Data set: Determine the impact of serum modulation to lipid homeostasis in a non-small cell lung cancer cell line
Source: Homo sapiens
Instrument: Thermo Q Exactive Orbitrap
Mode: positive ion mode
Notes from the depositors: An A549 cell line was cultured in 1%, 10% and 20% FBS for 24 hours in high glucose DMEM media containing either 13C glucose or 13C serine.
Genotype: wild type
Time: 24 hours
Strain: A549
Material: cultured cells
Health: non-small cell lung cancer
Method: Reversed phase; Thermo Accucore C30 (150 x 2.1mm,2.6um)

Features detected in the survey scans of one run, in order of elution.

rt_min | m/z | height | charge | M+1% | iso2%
18.50 | 1181.385 | 3.0e5 | 1 | 68 | -
18.50 | 793.109 | 2.7e5 | - | - | -
18.50 | 552.560 | 2.3e5 | - | - | -
18.51 | 811.680 | 7.4e5 | - | - | -
18.51 | 824.614 | 6.1e5 | - | - | -
18.51 | 829.631 | 4.1e5 | 1 | 56 | -
18.51 | 802.586 | 3.8e5 | - | - | -
18.51 | 785.082 | 2.9e5 | - | - | -
18.51 | 797.076 | 2.4e5 | - | - | -
18.51 | 1174.398 | 2.3e5 | 1 | 114 | 99
18.51 | 651.533 | 2.1e5 | 1 | 64 | -
18.52 | 813.688 | 6.6e5 | 1 | 49 | 50
18.52 | 803.590 | 5.1e5 | 1 | 80 | -
18.52 | 1225.338 | 5.0e5 | - | - | -
18.52 | 825.558 | 3.0e5 | - | - | -
18.52 | 1176.913 | 2.9e5 | - | - | -
18.52 | 1178.879 | 2.8e5 | - | - | -
18.52 | 809.609 | 2.5e5 | - | - | -
18.52 | 593.559 | 2.0e5 | - | - | -
18.52 | 200.315 | 1.7e5 | - | - | -
18.53 | 741.553 | 9.6e5 | 1 | 30 | -
18.53 | 805.594 | 6.2e5 | 1 | 73 | 76
18.53 | 828.568 | 3.9e5 | - | - | -
18.53 | 732.581 | 3.0e5 | - | - | -
18.53 | 809.654 | 1.7e5 | - | - | -
18.53 | 892.539 | 1.4e5 | - | - | -
18.53 | 338.216 | 1.1e5 | - | - | -
18.54 | 492.440 | 5.0e5 | - | - | -
18.54 | 784.570 | 9.6e5 | - | - | -
18.54 | 827.625 | 5.7e5 | - | - | -
18.54 | 812.685 | 3.8e5 | - | - | -
18.54 | 338.253 | 2.7e5 | - | - | -
18.54 | 922.288 | 2.5e5 | - | - | -
18.54 | 982.255 | 1.4e5 | - | - | -
18.55 | 817.424 | 8.4e5 | - | - | -
18.55 | 692.520 | 6.9e5 | 1 | 40 | -
18.55 | 798.254 | 6.2e5 | - | - | -
18.55 | 824.554 | 5.8e5 | - | - | -
18.55 | 827.565 | 5.7e5 | - | - | -
18.55 | 440.321 | 3.4e5 | - | - | -
18.55 | 885.615 | 2.7e5 | - | - | -
18.55 | 730.532 | 2.2e5 | - | - | -
18.55 | 1097.634 | 2.1e5 | - | - | -
18.55 | 705.589 | 2.0e5 | - | - | -
18.55 | 388.392 | 1.9e5 | - | - | -
18.55 | 848.628 | 1.8e5 | - | - | -
18.55 | 535.501 | 1.6e5 | - | - | -
18.56 | 801.326 | 1.1e6 | 1 | 41 | -
18.56 | 805.356 | 6.4e5 | 1 | 34 | -
18.56 | 624.235 | 3.7e5 | 1 | 58 | -
18.56 | 817.702 | 1.8e5 | - | - | -
18.56 | 800.545 | 1.6e5 | - | - | -
18.56 | 538.162 | 1.5e5 | - | - | -
18.57 | 642.323 | 3.3e5 | - | - | -
18.57 | 781.574 | 3.1e5 | - | - | -
18.57 | 537.165 | 2.5e5 | - | - | -
18.58 | 766.674 | 2.9e5 | - | - | -
18.59 | 833.583 | 7.9e5 | - | - | -
18.59 | 877.680 | 4.7e5 | 1 | 55 | 66
18.59 | 835.591 | 4.1e5 | - | - | -
18.59 | 776.601 | 3.8e5 | - | - | -
18.59 | 501.382 | 1.8e5 | - | - | -
18.59 | 411.361 | 1.8e5 | - | - | -
18.60 | 580.528 | 8.1e5 | - | - | -
18.60 | 779.568 | 6.3e5 | 1 | 34 | -
18.60 | 871.661 | 3.0e5 | 1 | 82 | -
18.60 | 591.564 | 2.4e5 | - | - | -
18.60 | 620.565 | 1.9e5 | - | - | -
18.60 | 592.568 | 1.9e5 | - | - | -
18.60 | 835.670 | 1.4e5 | - | - | -
18.61 | 875.673 | 3.7e5 | 1 | 79 | -
18.61 | 582.535 | 2.5e5 | - | - | -
18.61 | 672.488 | 2.5e5 | - | - | -
18.62 | 772.586 | 8.5e5 | - | - | -
18.62 | 776.557 | 8.2e5 | 1 | 50 | 34
18.62 | 864.637 | 6.8e5 | - | - | -
18.62 | 743.529 | 5.6e5 | - | - | -
18.62 | 846.649 | 3.4e5 | - | - | -
18.62 | 739.608 | 3.3e5 | - | - | -
18.62 | 588.555 | 3.3e5 | - | - | -
18.62 | 586.548 | 2.1e5 | - | - | -
18.62 | 850.249 | 1.8e5 | - | - | -
18.62 | 614.571 | 1.7e5 | - | - | -
18.62 | 322.077 | 1.4e5 | - | - | -
18.63 | 865.640 | 1.0e6 | 1 | 75 | -
18.63 | 759.575 | 6.7e5 | - | - | -
18.63 | 581.531 | 3.7e5 | - | - | -
18.63 | 772.524 | 3.5e5 | - | - | -
18.63 | 757.568 | 2.5e5 | - | - | -
18.63 | 852.668 | 2.4e5 | - | - | -
18.63 | 717.609 | 2.2e5 | - | - | -
18.63 | 715.604 | 1.8e5 | - | - | -
18.63 | 585.545 | 1.4e5 | - | - | -
18.64 | 709.583 | 5.2e5 | 1 | 46 | -
18.64 | 741.617 | 3.6e5 | 1 | 47 | -
18.64 | 873.667 | 3.3e5 | 1 | 85 | -
18.64 | 861.667 | 3.1e5 | 1 | 76 | -
18.64 | 858.596 | 2.7e5 | - | - | -
18.64 | 587.551 | 2.0e5 | - | - | -
18.64 | 855.678 | 1.6e5 | - | - | -
18.64 | 338.216 | 1.5e5 | - | - | -
18.65 | 754.587 | 1.2e6 | - | - | -
18.65 | 893.662 | 9.8e5 | 1 | 60 | -
18.65 | 844.641 | 4.1e5 | - | - | -
18.65 | 853.671 | 3.8e5 | - | - | -
18.65 | 796.297 | 2.6e5 | - | - | -
18.65 | 780.552 | 1.9e5 | - | - | -
18.65 | 723.511 | 1.4e5 | - | - | -
18.66 | 688.527 | 9.6e5 | 1 | 40 | -
18.66 | 891.656 | 8.3e5 | 1 | 87 | -
18.66 | 849.659 | 6.2e5 | - | - | -
18.66 | 758.620 | 6.1e5 | - | - | -
18.66 | 888.645 | 5.5e5 | 1 | 56 | -
18.66 | 847.652 | 4.5e5 | - | - | -
18.67 | 522.507 | 3.1e5 | - | - | -
18.67 | 802.573 | 1.6e5 | - | - | -
18.68 | 731.559 | 3.9e5 | - | - | -
18.68 | 691.536 | 3.0e5 | - | - | -
18.69 | 759.622 | 1.1e6 | - | - | -
18.69 | 756.612 | 7.7e5 | - | - | -
18.69 | 895.669 | 6.9e5 | 1 | 48 | -
18.69 | 890.653 | 4.6e5 | - | - | -
18.69 | 666.638 | 2.6e5 | - | - | -
18.69 | 833.663 | 1.3e5 | - | - | -
18.70 | 640.577 | 1.7e5 | - | - | -
18.70 | 704.577 | 1.7e5 | - | - | -
18.70 | 556.173 | 1.5e5 | - | - | -
18.70 | 315.195 | 1.2e5 | - | - | -
18.70 | 491.457 | 1.2e5 | - | - | -
18.71 | 714.542 | 4.8e5 | 1 | 55 | -
18.71 | 806.508 | 3.1e5 | 1 | 47 | -
18.71 | 908.236 | 1.7e5 | - | - | -
18.71 | 637.567 | 1.7e5 | - | - | -
18.71 | 639.574 | 1.6e5 | - | - | -
18.71 | 805.585 | 1.2e5 | - | - | -
18.72 | 630.543 | 1.1e6 | 1 | 47 | 45
18.72 | 793.544 | 1.0e6 | 1 | 40 | -
18.72 | 757.617 | 9.0e5 | - | - | -
18.72 | 745.207 | 2.3e5 | 1 | 72 | -
18.72 | 675.507 | 2.2e5 | - | - | -
18.72 | 730.532 | 1.5e5 | - | - | -
18.72 | 844.224 | 1.2e5 | - | - | -
18.72 | 848.630 | 1.1e5 | - | - | -
18.72 | 696.649 | 9.6e5 | 1 | 61 | -
18.72 | 743.625 | 3.7e5 | 1 | 41 | 70
18.72 | 897.676 | 2.2e5 | - | - | -
18.72 | 888.440 | 1.8e5 | - | - | -
18.72 | 635.561 | 1.7e5 | - | - | -
18.72 | 341.304 | 1.7e5 | - | - | -
18.72 | 692.557 | 1.2e5 | - | - | -
18.73 | 744.206 | 2.8e5 | - | - | -
18.73 | 805.607 | 2.3e5 | - | - | -
18.73 | 801.569 | 1.8e5 | - | - | -
18.73 | 537.506 | 1.7e5 | - | - | -
18.73 | 800.567 | 1.7e5 | - | - | -
18.73 | 512.415 | 1.2e5 | - | - | -
18.74 | 795.572 | 1.0e6 | - | - | -
18.74 | 540.534 | 5.6e5 | 1 | 33 | -
18.74 | 792.564 | 4.5e5 | - | - | -
18.74 | 828.641 | 3.6e5 | - | - | -
18.74 | 1040.333 | 2.5e5 | 1 | 78 | 69
18.75 | 793.568 | 8.9e5 | - | - | -
18.75 | 812.517 | 4.9e5 | 1 | 45 | -
18.75 | 809.623 | 2.7e5 | - | - | -
18.75 | 801.593 | 2.5e5 | 1 | 74 | 86
18.76 | 521.503 | 7.8e5 | - | - | -
18.76 | 712.607 | 2.2e5 | - | - | -
18.76 | 605.551 | 1.7e5 | - | - | -
18.77 | 738.624 | 9.8e5 | 1 | 46 | -
18.77 | 769.595 | 9.5e5 | - | - | -
18.77 | 851.629 | 3.8e5 | 1 | 58 | -
18.77 | 743.656 | 1.7e5 | - | - | -
18.78 | 816.551 | 1.2e5 | - | - | -
18.79 | 804.603 | 2.0e5 | - | - | -
18.79 | 820.582 | 1.4e5 | - | - | -
18.79 | 380.240 | 1.3e5 | - | - | -
18.80 | 540.503 | 1.0e6 | 1 | 33 | -
18.80 | 332.320 | 5.5e5 | - | - | -
18.80 | 812.541 | 1.5e5 | - | - | -
18.80 | 698.358 | 1.4e5 | - | - | -
18.80 | 612.162 | 1.4e5 | - | - | -
18.81 | 288.257 | 3.3e5 | - | - | -
18.81 | 741.649 | 1.3e5 | - | - | -
18.81 | 853.640 | 1.2e5 | - | - | -
18.81 | 888.443 | 1.1e5 | - | - | -
18.83 | 596.469 | 2.3e5 | - | - | -
18.83 | 559.517 | 1.2e5 | - | - | -
18.83 | 696.686 | 1.1e5 | - | - | -
18.84 | 1056.274 | 3.6e5 | 1 | 87 | 94
18.84 | 823.630 | 1.6e5 | - | - | -
18.84 | 788.516 | 1.3e5 | - | - | -
18.85 | 735.573 | 6.7e5 | - | - | -
18.85 | 849.617 | 1.4e5 | - | - | -
18.86 | 686.556 | 2.3e5 | - | - | -
18.86 | 715.547 | 1.8e5 | - | - | -
18.86 | 840.588 | 1.4e5 | - | - | -
18.87 | 809.652 | 9.6e5 | 1 | 50 | -
18.87 | 348.201 | 1.1e5 | - | - | -
18.88 | 338.217 | 1.4e5 | - | - | -
18.88 | 315.195 | 1.2e5 | - | - | -
